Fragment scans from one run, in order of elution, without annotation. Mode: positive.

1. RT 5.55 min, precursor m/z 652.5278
58.041 51
73.026 153
80.051 165
87.040 148
89.056 539
102.063 468
111.068 53
113.054 45
115.070 38
117.086 61
123.050 43
124.074 498
131.063 60
133.079 999
134.082 58
144.070 35
146.086 293
155.091 130
159.093 30
168.099 69
175.086 41
177.103 401
178.107 43
221.127 85

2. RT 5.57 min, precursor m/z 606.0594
58.042 78
73.027 177
80.052 192
87.042 150
89.057 600
90.061 30
102.064 457
111.069 54
113.056 42
115.072 35
117.087 45
123.052 98
124.077 506
131.065 56
133.081 999
134.084 64
137.059 39
144.072 70
146.089 252
155.094 123
166.084 43
168.102 79
175.089 40
177.106 424
178.109 39
199.118 30
221.130 90

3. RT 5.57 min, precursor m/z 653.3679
58.042 45
73.027 153
80.052 172
87.041 191
89.057 581
102.065 384
111.069 34
113.057 48
115.073 40
117.050 35
117.087 62
123.051 462
124.077 527
131.065 98
133.081 999
134.085 50
137.059 45
144.071 85
146.089 269
155.094 143
166.085 65
168.101 98
175.085 33
177.106 445
178.108 60
188.098 55
199.117 33
221.131 135

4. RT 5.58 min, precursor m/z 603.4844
58.042 71
73.027 172
80.052 197
87.042 145
89.057 580
90.061 33
102.064 435
111.069 57
113.056 38
115.072 42
117.087 52
123.051 75
124.077 469
131.065 53
133.081 999
134.085 68
144.072 65
146.089 243
155.094 110
166.085 48
168.101 61
175.089 38
177.106 423
178.109 35
199.118 31
221.130 89

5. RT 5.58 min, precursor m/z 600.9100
58.042 71
73.027 159
80.053 189
87.042 134
89.057 593
90.061 36
102.064 461
111.069 56
113.056 44
115.071 41
117.087 57
123.051 60
124.076 470
131.066 63
133.081 999
134.086 57
144.072 61
146.089 221
155.094 96
159.096 33
166.084 46
168.101 63
175.089 37
177.106 416
178.109 30
188.096 34
221.130 84

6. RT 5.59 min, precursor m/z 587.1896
58.043 76
73.027 236
80.053 224
87.042 154
89.057 641
90.061 32
102.064 507
111.069 54
115.072 40
117.088 55
123.051 67
124.077 504
131.065 75
133.081 999
134.085 69
137.059 36
144.072 55
146.088 268
155.093 97
159.097 46
166.084 51
168.101 75
175.089 40
177.106 420
178.109 34
190.113 30
221.131 113

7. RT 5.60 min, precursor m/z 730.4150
73.027 91
80.053 77
87.042 90
89.058 428
102.065 248
113.056 38
115.073 33
117.088 58
123.052 208
124.077 361
131.066 77
133.082 999
134.086 74
144.073 135
146.090 268
155.094 124
166.085 125
168.102 101
175.090 51
177.107 474
178.111 39
188.099 67
190.115 49
199.119 55
205.101 31
210.111 40
221.132 152
265.156 43

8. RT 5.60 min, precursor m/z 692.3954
73.027 93
80.053 166
87.043 137
89.058 401
102.065 353
113.057 41
117.087 71
123.053 255
124.056 38
124.077 458
131.066 54
133.082 999
134.085 69
144.073 141
146.090 264
155.095 117
166.085 89
168.102 96
175.092 40
177.107 497
178.112 37
184.068 55
188.100 54
199.122 39
200.105 49
210.109 45
221.131 135
518.308 49

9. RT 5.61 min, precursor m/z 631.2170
58.042 44
73.027 157
80.053 136
87.042 127
89.058 519
102.065 387
111.070 46
113.056 37
115.073 35
117.088 69
123.052 138
124.077 423
131.066 42
133.082 999
134.086 79
144.073 125
146.089 221
155.094 111
159.098 35
166.085 87
168.102 84
175.090 48
177.107 448
178.110 38
188.098 45
190.114 37
199.120 34
221.131 100

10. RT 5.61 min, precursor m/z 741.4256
73.027 127
80.053 116
87.042 145
89.058 504
102.065 359
113.057 44
117.088 81
123.052 223
124.078 415
131.067 88
133.082 999
134.085 67
144.073 173
146.090 286
155.096 142
159.097 49
166.086 129
168.102 81
175.091 54
177.107 493
178.113 53
188.098 88
190.113 74
199.120 49
205.101 50
210.112 46
221.132 143
265.157 54

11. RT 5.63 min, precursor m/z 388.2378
152.067 101
170.075 76
203.139 99
219.169 999
220.173 151

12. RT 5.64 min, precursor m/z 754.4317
58.043 47
73.027 133
80.054 91
87.043 111
89.058 445
102.065 231
115.075 43
117.089 80
123.052 217
124.078 339
131.066 50
133.083 999
134.086 83
144.073 176
146.091 250
155.096 155
166.087 136
168.104 101
175.093 95
177.108 531
178.111 53
184.070 125
188.098 89
199.121 55
210.111 88
221.134 165
232.124 53
265.158 69

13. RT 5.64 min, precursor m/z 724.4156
73.028 71
80.054 147
87.043 159
89.059 562
102.065 370
113.059 45
117.089 53
123.052 434
124.078 359
131.068 73
133.083 999
144.075 145
146.091 329
155.097 131
166.086 123
168.103 88
175.090 70
177.109 522
184.069 696
185.071 61
188.097 72
190.117 68
199.122 82
210.113 61
221.133 130
309.181 46
350.170 45
722.416 50

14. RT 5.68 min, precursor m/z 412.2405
107.052 82
147.082 44
163.116 999
164.120 141
219.180 398
220.182 84
246.985 51

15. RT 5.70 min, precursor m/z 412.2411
107.052 98
109.102 41
123.059 149
123.089 32
147.085 48
149.015 56
163.083 37
163.115 999
164.119 125
184.081 41
219.178 541
220.181 98
246.982 56
247.100 45
283.088 34
289.118 36

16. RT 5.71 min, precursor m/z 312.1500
105.036 33
123.057 68
123.084 48
149.017 35
149.063 80
151.079 999
152.084 117
169.091 158
189.059 56
193.094 37
211.101 105

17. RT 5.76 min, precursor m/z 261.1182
98.978 33
131.006 218
131.051 123
135.083 61
149.015 299
167.028 192
184.992 48
189.059 161
204.082 220
219.107 999
220.109 189

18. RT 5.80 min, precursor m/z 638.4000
87.046 158
89.063 490
90.065 62
102.070 279
107.076 55
113.064 81
115.078 69
123.058 192
124.085 521
131.073 82
133.089 999
134.092 80
143.074 69
144.080 112
145.054 104
146.097 221
155.102 102
166.096 203
168.109 73
175.096 64
177.115 581
184.078 191
188.111 82
199.097 60
199.130 59
221.141 166
393.221 63
569.318 61

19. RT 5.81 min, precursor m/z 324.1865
149.101 68
161.101 64
163.115 50
165.094 85
177.096 170
177.130 73
187.112 73
190.104 80
203.114 75
205.126 999
206.129 146
207.109 254
247.138 859
248.141 185
249.143 50

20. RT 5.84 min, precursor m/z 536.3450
89.063 30
104.110 201
125.003 47
133.089 48
184.078 999
185.079 56
258.119 42
500.322 37
518.333 210
519.336 98
534.326 111

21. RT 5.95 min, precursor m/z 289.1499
105.074 45
124.117 45
135.047 999
136.049 108
137.055 40
138.092 262
139.102 37
153.116 55
161.062 50

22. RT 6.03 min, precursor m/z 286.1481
112.078 37
115.056 177
135.046 296
143.052 214
159.046 37
171.048 233
173.062 78
201.058 999
202.063 93
286.149 163

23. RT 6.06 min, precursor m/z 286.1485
115.057 258
135.046 436
143.051 302
151.100 33
159.047 70
171.046 232
172.054 33
173.062 82
201.059 999
202.060 120
286.146 138

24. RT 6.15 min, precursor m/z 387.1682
136.924 426
154.935 757
172.945 885
190.956 999
192.954 99
208.966 274
210.884 44
261.167 51
305.114 59
323.124 162
341.136 639
342.132 51
359.142 261
360.155 81
377.159 75

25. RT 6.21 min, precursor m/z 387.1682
136.924 300
154.934 601
172.946 590
174.942 79
190.956 999
192.951 46
208.967 244
261.172 44
305.113 48
311.169 62
341.134 538
342.137 67
343.173 46
344.882 65
359.147 260
360.158 67
377.151 81

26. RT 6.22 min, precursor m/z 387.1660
136.923 504
154.935 834
156.931 65
172.946 961
174.943 67
190.957 999
192.954 100
208.967 275
261.178 101
290.847 54
305.115 53
323.124 103
341.135 572
342.140 50
359.144 280
377.156 88

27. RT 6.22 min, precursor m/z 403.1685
113.967 107
123.058 118
131.977 40
229.942 34
239.111 999
240.116 151
281.121 963
282.126 165
311.162 48
341.131 49

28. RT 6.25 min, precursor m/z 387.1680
136.924 507
154.935 779
156.932 69
172.946 999
174.942 66
190.957 886
192.951 48
208.966 314
243.172 82
261.174 109
279.186 72
323.121 91
341.134 644
343.122 50
359.145 283
377.162 113

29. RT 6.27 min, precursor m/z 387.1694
136.923 502
138.922 72
154.935 716
172.945 999
190.957 830
192.961 50
208.968 293
243.167 72
261.181 53
308.865 51
323.127 109
341.133 427
342.139 74
359.143 238
377.161 100

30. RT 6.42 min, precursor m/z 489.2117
131.003 93
149.016 159
167.026 150
190.957 62
228.973 176
246.984 576
248.981 70
264.990 70
283.139 169
284.140 82
325.147 572
326.151 216
359.155 44
367.160 999
368.165 257
369.166 74
397.126 58
397.161 216
398.160 60
415.174 271
416.175 94
433.182 51

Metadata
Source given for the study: food metagenome
Acquired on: maXis
Preparation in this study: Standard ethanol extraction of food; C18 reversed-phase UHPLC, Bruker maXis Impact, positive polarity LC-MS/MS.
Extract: ethanol
Material: food
Method: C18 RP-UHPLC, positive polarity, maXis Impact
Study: GFOP - Food - Plate9 complex
Repository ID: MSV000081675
